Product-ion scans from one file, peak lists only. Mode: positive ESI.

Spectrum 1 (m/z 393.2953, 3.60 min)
mz: 148.9517,149.9687,167.0525,261.1384,278.9268,280.0620,281.1408,290.2625,335.3190,359.1990,361.1978,374.1068,375.2185
I: 58,9,10,4,30,7,100,5,4,3,5,3,2

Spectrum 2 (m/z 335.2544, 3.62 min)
mz: 221.2333,228.9494,259.1410,275.1400,276.9904,292.1107,302.2700,303.1885,304.2433,308.1312,316.1316,317.2548,318.2206
I: 9,4,4,9,6,8,5,100,48,15,9,15,4

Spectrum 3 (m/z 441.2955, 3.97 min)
mz: 171.0030,199.1328,227.1166,267.0750,315.1011,316.2312,317.1893,380.3855,381.2825,383.0584,385.2375,397.1659,399.1511,409.2285,410.1660,411.2041,413.2381,415.2550,423.2966,424.3130,425.2827
I: 5,2,2,5,100,17,2,3,3,4,2,5,78,9,3,3,12,4,4,4,3

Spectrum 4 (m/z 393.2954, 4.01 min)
mz: 148.9705,149.9326,167.0523,259.8311,278.9669,280.0474,281.1462,290.1870,335.3249
I: 44,4,8,2,22,3,100,4,3

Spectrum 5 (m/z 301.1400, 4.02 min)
mz: 135.0004,150.9524,154.0727,157.0467,167.1725,170.0444,170.9170,185.1969,189.1303,197.0472,199.0100,211.1446,213.1228,223.1387,225.0410,226.1656,229.1676,232.9910,234.0361,240.1050,241.2094,242.1822,242.8714,244.0644,245.0198,246.0927,255.2204,257.1556,258.1635,269.1077,270.1705,271.0645,273.0865,283.2384,284.2280,285.1035
I: 3,3,4,9,3,4,11,3,4,7,3,3,8,4,11,5,5,3,3,100,24,7,73,5,96,11,19,4,6,43,9,22,7,4,12,6

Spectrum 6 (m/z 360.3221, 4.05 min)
mz: 214.0849,215.1339,249.1189,257.2245,284.0133,287.1848,299.1314,301.9091,313.2269,327.1759,328.3636,329.1718,330.2727,331.2265,341.1366,342.1373,343.1844,351.3252
I: 65,27,29,25,39,19,28,5,11,81,5,100,5,10,10,13,45,11

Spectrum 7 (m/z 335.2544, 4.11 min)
mz: 221.1292,275.0913,277.0436,302.0974,303.1718,304.3315,305.2203,308.1348,316.2285,317.1974
I: 11,7,5,10,100,38,9,23,4,26

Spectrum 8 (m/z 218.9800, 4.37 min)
mz: 141.1818,145.1833,150.0445,161.0459,163.1410,164.9537,177.1341,186.1363,187.0000,200.2214,201.1468,203.1090
I: 2,100,5,12,33,4,11,6,2,5,30,57

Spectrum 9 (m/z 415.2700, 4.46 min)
mz: 170.9377,172.0416,188.9575,190.0449,301.1219,302.0976,303.0943,356.6825,383.3301,397.1706
I: 5,2,6,4,53,100,14,13,3,3

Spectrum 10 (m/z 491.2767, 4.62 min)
mz: 277.0981,321.2187,371.4546,391.1037,413.4038,432.9167,447.2274,454.4546,455.5455,458.3150,459.3993,460.3293,472.3051,473.2302,474.3169
I: 29,20,3,50,72,100,21,4,4,21,75,19,30,74,7

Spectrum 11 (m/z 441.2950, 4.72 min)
mz: 135.0665,171.1101,199.1264,227.1015,267.1567,315.0938,316.1252,317.1461,380.4290,381.1602,383.1501,384.1091,385.2425,393.1382,397.3128,399.1709,409.1249,410.2218,411.1735,413.2605,415.2243,423.2742,424.2458,425.2303
I: 2,5,3,2,5,100,18,3,3,5,5,2,3,3,6,83,11,5,4,14,5,5,5,3

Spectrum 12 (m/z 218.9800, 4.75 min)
mz: 145.1467,151.0026,161.0034,163.0976,164.9091,177.1813,187.0000,201.1105,203.1584
I: 97,16,23,34,5,16,5,43,100

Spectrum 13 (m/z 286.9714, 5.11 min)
mz: 197.0447,215.0448,225.1174,226.1818,227.0008,228.1818,229.0139,257.0909,269.0483,270.0909
I: 9,12,100,4,26,4,34,5,10,4

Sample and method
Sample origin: Mus musculus
MS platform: LTQ FT
Study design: Mouse embryo tissue sections at embryonic day 12.5 or 15.5 were analysed by nanoDESI mass spectrometry with data-dependent MS/MS. Different embryonic regions (spinal cord, motor pool, limb, abdomen, trunk) and solvents were sampled, covering phospholipids and small metabolites.
Run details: material: motor pool tissue section; method: nanoDESI, m/z 100-700
Title: mouse embryo tissue section nanoDESI data dependent collection
